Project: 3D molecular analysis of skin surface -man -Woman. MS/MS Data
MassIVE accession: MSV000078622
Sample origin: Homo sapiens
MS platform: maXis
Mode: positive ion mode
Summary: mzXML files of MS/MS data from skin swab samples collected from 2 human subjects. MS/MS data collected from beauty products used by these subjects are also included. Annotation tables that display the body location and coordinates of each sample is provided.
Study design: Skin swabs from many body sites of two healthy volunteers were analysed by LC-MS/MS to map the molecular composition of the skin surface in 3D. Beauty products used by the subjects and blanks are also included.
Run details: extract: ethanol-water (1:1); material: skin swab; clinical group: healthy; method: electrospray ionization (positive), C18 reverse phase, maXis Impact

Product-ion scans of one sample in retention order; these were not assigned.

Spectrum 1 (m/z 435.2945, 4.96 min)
peak_mz: [107.0821, 109.1012, 141.1606, 184.1340, 225.1389, 237.2258, 255.2348, 272.8468, 327.2135, 331.0518, 393.1139, 399.1589, 399.2026, 433.2286]
y: [325, 374, 398, 325, 431, 366, 1000, 439, 325, 374, 342, 342, 317, 569]

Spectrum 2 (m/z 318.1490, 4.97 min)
peak_mz: [95.0073, 117.9150, 172.1026, 191.0332, 250.1706, 253.1892, 262.1699, 265.0945, 274.1371, 279.0493, 281.2012, 299.1833, 299.2203, 316.1831]
y: [862, 655, 655, 862, 707, 655, 1000, 673, 707, 811, 759, 880, 724, 673]

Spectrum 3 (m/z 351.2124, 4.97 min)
peak_mz: [101.0564, 205.1181, 225.0732, 232.8824, 235.1385, 237.0376, 241.1616, 253.1164, 302.1678, 309.0919, 342.6974, 349.1422, 349.1922, 351.2126]
y: [164, 161, 139, 164, 142, 146, 179, 168, 168, 190, 150, 146, 343, 1000]

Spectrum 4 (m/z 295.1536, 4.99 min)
peak_mz: [98.9427, 156.9548, 158.9760, 167.1027, 210.8010, 211.1132, 211.1335, 255.0199, 257.2470, 285.1064, 293.1427, 293.1702, 293.2042, 295.1534]
y: [162, 169, 155, 155, 205, 205, 191, 162, 248, 166, 180, 158, 212, 1000]

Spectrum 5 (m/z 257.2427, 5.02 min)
peak_mz: [105.0366, 142.0536, 147.0331, 191.1104, 197.1837, 203.1136, 207.0784, 209.1141, 210.1111, 210.9920, 214.0181, 215.0647, 219.0468, 239.1324]
y: [855, 891, 800, 800, 891, 727, 636, 618, 855, 618, 618, 1000, 636, 855]

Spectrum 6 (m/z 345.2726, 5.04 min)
peak_mz: [107.0863, 125.8731, 140.0773, 164.0857, 169.1131, 193.0855, 226.2150, 227.2216, 231.0939, 253.1672, 269.1511, 326.2747, 338.9350, 345.2738]
y: [287, 305, 281, 251, 275, 293, 1000, 383, 365, 270, 299, 335, 305, 868]

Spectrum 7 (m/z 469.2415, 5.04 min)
peak_mz: [127.0706, 161.1315, 167.0591, 224.1307, 244.1443, 279.1525, 306.1250, 359.2521, 385.1714, 405.2944, 407.2039, 449.2938, 451.2408, 467.2559]
y: [914, 862, 862, 845, 1000, 776, 914, 827, 897, 845, 897, 931, 845, 845]

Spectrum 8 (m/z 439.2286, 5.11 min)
peak_mz: [209.0507, 223.1336, 261.0176, 283.1037, 317.1644, 321.1432, 324.1319, 327.1381, 387.2484, 389.0718, 393.1733, 419.2240, 437.2414, 439.2294]
y: [156, 167, 160, 156, 181, 181, 163, 149, 156, 170, 156, 177, 170, 1000]

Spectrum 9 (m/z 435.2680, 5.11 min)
peak_mz: [181.0172, 245.1374, 245.1779, 253.0722, 267.1175, 277.3266, 294.7103, 319.1846, 399.2944, 411.6743, 417.2579, 419.2525, 433.2493, 435.2695]
y: [154, 150, 173, 150, 161, 154, 188, 150, 219, 146, 196, 200, 477, 1000]

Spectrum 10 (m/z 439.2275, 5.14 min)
peak_mz: [110.0788, 117.0670, 179.1446, 190.1317, 213.0782, 235.1657, 275.1791, 289.1091, 302.0533, 315.1714, 321.0749, 395.3423, 437.2588, 439.2284]
y: [181, 177, 156, 170, 149, 153, 156, 160, 160, 212, 160, 194, 167, 1000]

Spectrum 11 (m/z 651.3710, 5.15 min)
peak_mz: [187.0432, 192.0991, 223.1362, 233.0827, 294.9866, 338.1728, 350.1616, 423.0749, 440.2726, 573.3287, 581.0607, 603.6968, 635.6812, 649.3373]
y: [349, 372, 357, 372, 341, 372, 372, 364, 357, 380, 450, 403, 349, 1000]

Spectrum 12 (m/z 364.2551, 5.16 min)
peak_mz: [135.0781, 207.1037, 208.9870, 209.1136, 243.1000, 262.0954, 275.1956, 277.1073, 281.1341, 303.2200, 315.1253, 317.0078, 333.6530, 346.1284]
y: [1000, 730, 603, 698, 730, 667, 714, 556, 683, 698, 810, 746, 841, 571]

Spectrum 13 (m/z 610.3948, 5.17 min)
peak_mz: [163.0582, 215.1956, 240.0653, 287.2601, 288.2704, 335.2217, 381.2433, 438.0368, 450.3060, 477.7729, 607.3163, 607.3771, 608.4017, 608.4207]
y: [318, 338, 299, 1000, 299, 325, 325, 305, 351, 299, 409, 325, 299, 351]

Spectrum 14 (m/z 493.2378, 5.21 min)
peak_mz: [203.0481, 209.1484, 213.0901, 261.0976, 305.1679, 336.1667, 362.2004, 374.2999, 377.2824, 425.2233, 455.2830, 461.3250, 477.3473, 493.2416]
y: [460, 325, 381, 349, 389, 333, 349, 357, 349, 357, 349, 341, 357, 1000]

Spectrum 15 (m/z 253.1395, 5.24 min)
peak_mz: [119.0893, 169.1182, 171.1171, 185.1022, 189.0221, 207.1642, 215.0879, 217.1155, 225.1240, 229.9999, 231.1362, 234.1233, 251.1097, 253.1390]
y: [430, 391, 609, 297, 359, 391, 234, 305, 414, 211, 328, 328, 359, 1000]

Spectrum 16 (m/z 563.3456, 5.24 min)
peak_mz: [143.0730, 211.0236, 217.1272, 227.1323, 323.0827, 361.1596, 451.2195, 466.2887, 467.2261, 493.3117, 499.1776, 500.1208, 553.8348, 561.3297]
y: [302, 250, 302, 285, 250, 250, 285, 267, 308, 436, 256, 390, 308, 1000]

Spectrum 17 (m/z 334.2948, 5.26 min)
peak_mz: [96.0480, 102.0553, 137.1015, 155.1050, 155.1298, 189.0165, 235.1659, 252.1040, 259.7327, 298.2789, 299.2749, 316.2852, 317.2862, 334.2928]
y: [145, 142, 125, 127, 122, 125, 115, 140, 152, 224, 130, 716, 187, 1000]

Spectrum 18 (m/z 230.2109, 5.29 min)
peak_mz: [175.1554, 188.1174, 211.1711, 212.2026, 213.1831, 215.0441, 230.2114]
y: [350, 187, 358, 415, 333, 163, 1000]

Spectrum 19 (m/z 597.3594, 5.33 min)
peak_mz: [99.0427, 171.0964, 195.9614, 199.0297, 226.0329, 261.1173, 275.1929, 355.0995, 355.2795, 366.1394, 424.3622, 594.3308, 595.3406, 597.3607]
y: [393, 376, 436, 470, 461, 419, 367, 564, 376, 367, 436, 376, 1000, 880]

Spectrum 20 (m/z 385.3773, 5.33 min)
peak_mz: [131.0774, 154.9243, 161.1441, 163.1590, 167.1028, 224.1278, 243.1285, 269.1479, 281.1347, 313.1858, 322.2963, 337.1493, 378.7184, 385.3794]
y: [177, 181, 219, 181, 228, 211, 177, 249, 177, 262, 219, 190, 274, 1000]

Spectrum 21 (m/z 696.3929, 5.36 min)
peak_mz: [119.0893, 254.2481, 262.1893, 309.1200, 383.2362, 416.2257, 663.3765, 686.4264, 693.3669, 693.4130, 693.9112, 694.3810, 694.4144, 696.3901]
y: [419, 419, 484, 403, 379, 379, 387, 403, 758, 564, 709, 444, 548, 1000]

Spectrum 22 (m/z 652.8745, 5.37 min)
peak_mz: [215.1784, 257.1858, 315.1152, 347.2259, 361.3336, 375.2248, 399.1630, 469.3452, 492.1498, 501.2430, 509.2511, 564.2725, 598.3643, 650.3952]
y: [778, 778, 778, 873, 1000, 730, 825, 714, 889, 746, 778, 825, 714, 778]

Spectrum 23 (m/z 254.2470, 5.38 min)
peak_mz: [107.0490, 109.1037, 151.1180, 163.0672, 187.1629, 197.0156, 203.0592, 207.1439, 213.0434, 224.2316, 236.2330, 237.0220, 252.2682, 254.2441]
y: [177, 276, 253, 518, 212, 235, 224, 259, 288, 259, 259, 235, 182, 1000]

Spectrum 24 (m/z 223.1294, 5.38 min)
peak_mz: [130.1468, 130.8858, 149.0208, 177.0621, 184.9801, 203.8883, 221.1635, 223.1284]
y: [282, 141, 300, 253, 300, 200, 194, 1000]

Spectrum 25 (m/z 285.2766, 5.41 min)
peak_mz: [99.0833, 105.0732, 107.0883, 129.0571, 154.9984, 181.7837, 203.9936, 204.0931, 239.7388, 249.0542, 249.1771, 265.1787, 283.1604, 285.2777]
y: [940, 880, 1000, 780, 640, 860, 820, 740, 680, 900, 760, 780, 700, 620]

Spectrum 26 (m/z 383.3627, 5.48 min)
peak_mz: [91.0529, 97.9337, 153.0742, 181.1269, 201.1581, 203.2014, 246.0418, 250.1140, 311.0442, 322.3054, 338.3101, 365.2410, 381.2283, 383.3630]
y: [136, 139, 142, 156, 125, 128, 128, 156, 162, 244, 324, 125, 139, 1000]

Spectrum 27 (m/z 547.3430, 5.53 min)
peak_mz: [124.0420, 135.0816, 203.0709, 207.0468, 217.1449, 218.1491, 327.0480, 354.2222, 359.2508, 367.2217, 387.2316, 406.2565, 453.8065, 529.3443]
y: [556, 568, 691, 741, 568, 568, 642, 568, 654, 679, 790, 617, 593, 1000]

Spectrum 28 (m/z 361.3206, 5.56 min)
peak_mz: [147.1174, 157.0993, 163.0445, 218.1666, 258.1314, 273.1888, 325.2434, 327.2818, 345.2369, 354.2032, 359.1764, 359.2405, 359.2971, 361.3224]
y: [426, 291, 433, 319, 369, 369, 284, 305, 369, 475, 340, 333, 284, 1000]

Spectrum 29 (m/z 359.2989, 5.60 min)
peak_mz: [114.0866, 127.1087, 265.2080, 288.7103, 299.2582, 316.2574, 317.1642, 346.0771, 349.1273, 355.1180, 356.6649, 357.3101, 357.3617, 359.3029]
y: [314, 270, 321, 340, 358, 497, 296, 346, 340, 289, 340, 1000, 314, 428]

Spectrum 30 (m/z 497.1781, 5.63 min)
peak_mz: [102.9440, 135.0793, 199.1112, 209.1601, 215.1376, 303.1202, 399.0558, 401.1778, 408.1042, 462.6686, 463.3153, 464.1039, 495.3343, 497.1800]
y: [292, 273, 298, 329, 435, 292, 273, 304, 342, 379, 267, 317, 280, 1000]
